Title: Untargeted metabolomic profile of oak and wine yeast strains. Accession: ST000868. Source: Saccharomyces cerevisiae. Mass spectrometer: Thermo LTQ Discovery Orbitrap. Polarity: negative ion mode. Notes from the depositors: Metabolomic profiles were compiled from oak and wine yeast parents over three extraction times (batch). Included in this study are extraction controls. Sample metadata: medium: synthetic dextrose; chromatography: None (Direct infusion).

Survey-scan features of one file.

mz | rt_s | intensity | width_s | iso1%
283.030 | 4 | 8.0e4 | 2 | -
141.017 | 4 | 7.6e4 | 2 | -
139.007 | 4 | 5.2e4 | 3 | -
96.960 | 5 | 2.9e6 | 1 | -
307.195 | 5 | 1.3e6 | 7 | 13
367.106 | 5 | 8.2e5 | 2 | 12
168.028 | 5 | 3.4e5 | 3 | -
328.059 | 5 | 1.8e5 | 3 | -
366.110 | 5 | 1.8e5 | 2 | -
360.971 | 5 | 1.2e5 | 5 | -
118.943 | 5 | 1.2e5 | 10 | -
381.232 | 5 | 1.1e5 | 7 | -
167.044 | 5 | 1.0e5 | 3 | -
153.017 | 5 | 6.6e4 | 2 | -
286.993 | 5 | 6.4e4 | 2 | -
287.987 | 5 | 3.9e4 | 2 | -
293.180 | 5 | 8.0e5 | 7 | -
337.206 | 5 | 1.5e5 | 7 | -
323.190 | 5 | 1.3e5 | 4 | -
287.978 | 5 | 1.0e5 | 5 | -
299.006 | 5 | 8.2e4 | 8 | -
238.892 | 5 | 7.7e4 | 8 | -
294.038 | 5 | 6.7e4 | 8 | -
247.064 | 5 | 5.6e4 | 2 | -
439.274 | 5 | 5.5e4 | 7 | -
154.999 | 5 | 5.2e4 | 8 | -
352.225 | 5 | 4.8e4 | 8 | -
178.973 | 5 | 3.4e4 | 3 | -
113.061 | 5 | 3.2e4 | 3 | -
205.036 | 6 | 5.7e4 | 10 | -
208.974 | 6 | 5.2e4 | 3 | -
312.172 | 6 | 4.3e4 | 7 | -
320.067 | 6 | 4.2e4 | 7 | -
358.842 | 6 | 4.1e4 | 4 | -
254.875 | 6 | 3.2e4 | 2 | -
279.164 | 6 | 6.3e5 | 7 | 14
265.148 | 6 | 4.4e5 | 7 | -
265.996 | 6 | 1.6e5 | 9 | -
229.012 | 6 | 1.0e5 | 7 | -
265.012 | 6 | 8.8e4 | 9 | -
190.964 | 6 | 5.2e4 | 4 | -
243.030 | 6 | 4.8e4 | 5 | -
316.758 | 6 | 2.6e4 | 3 | -
178.964 | 7 | 1.6e5 | 8 | -
285.010 | 7 | 1.1e5 | 6 | -
339.200 | 7 | 1.1e5 | 10 | -
174.938 | 7 | 1.0e5 | 7 | -
289.034 | 7 | 8.5e4 | 9 | -
309.175 | 7 | 7.5e4 | 6 | -
191.020 | 7 | 6.7e4 | 6 | -
307.080 | 7 | 5.5e4 | 7 | -
479.069 | 7 | 4.0e4 | 5 | -
295.176 | 7 | 3.9e4 | 3 | -
571.290 | 7 | 3.5e4 | 5 | -
174.078 | 7 | 2.9e4 | 3 | -
165.041 | 7 | 2.8e4 | 4 | -
253.218 | 7 | 1.2e6 | 6 | -
227.202 | 7 | 9.0e5 | 7 | 15
102.057 | 7 | 5.8e5 | 9 | -
98.956 | 7 | 5.4e5 | 6 | -
171.140 | 7 | 3.1e5 | 6 | -
216.919 | 7 | 2.6e5 | 7 | -
338.989 | 7 | 2.6e5 | 7 | -
299.260 | 7 | 2.4e5 | 8 | -
199.171 | 7 | 2.0e5 | 6 | -
311.169 | 7 | 1.9e5 | 7 | -
196.924 | 7 | 1.9e5 | 4 | -
218.906 | 7 | 1.7e5 | 5 | -
223.029 | 7 | 1.6e5 | 9 | -
184.986 | 7 | 1.2e5 | 6 | -
294.183 | 7 | 1.1e5 | 6 | -
130.088 | 7 | 9.3e4 | 7 | -
356.990 | 7 | 7.1e4 | 5 | -
275.125 | 7 | 5.5e4 | 6 | -
160.008 | 7 | 4.4e4 | 5 | -
699.520 | 7 | 4.3e4 | 4 | -
134.048 | 7 | 3.9e4 | 7 | -
313.239 | 7 | 3.8e4 | 6 | -
353.201 | 7 | 3.6e4 | 5 | -
175.062 | 7 | 3.2e4 | 3 | -
210.089 | 7 | 3.1e4 | 5 | -
255.233 | 8 | 4.6e6 | 7 | 16
194.928 | 8 | 2.0e6 | 4 | -
404.045 | 8 | 2.5e5 | 6 | -
89.025 | 8 | 2.3e5 | 14 | -
91.041 | 8 | 1.8e5 | 8 | -
271.228 | 8 | 1.8e5 | 7 | 15
143.108 | 8 | 1.6e5 | 10 | -
127.052 | 8 | 1.2e5 | 11 | -
59.014 | 8 | 1.1e5 | 9 | -
314.877 | 8 | 8.8e4 | 3 | -
241.218 | 8 | 7.6e4 | 5 | -
174.948 | 8 | 7.5e4 | 7 | -
195.890 | 8 | 6.9e4 | 18 | -
244.014 | 8 | 6.6e4 | 7 | -
313.045 | 8 | 5.5e4 | 8 | -
783.561 | 8 | 4.2e4 | 8 | -
297.048 | 8 | 3.7e4 | 5 | -
394.947 | 8 | 3.4e4 | 4 | -
196.933 | 8 | 2.9e4 | 2 | -
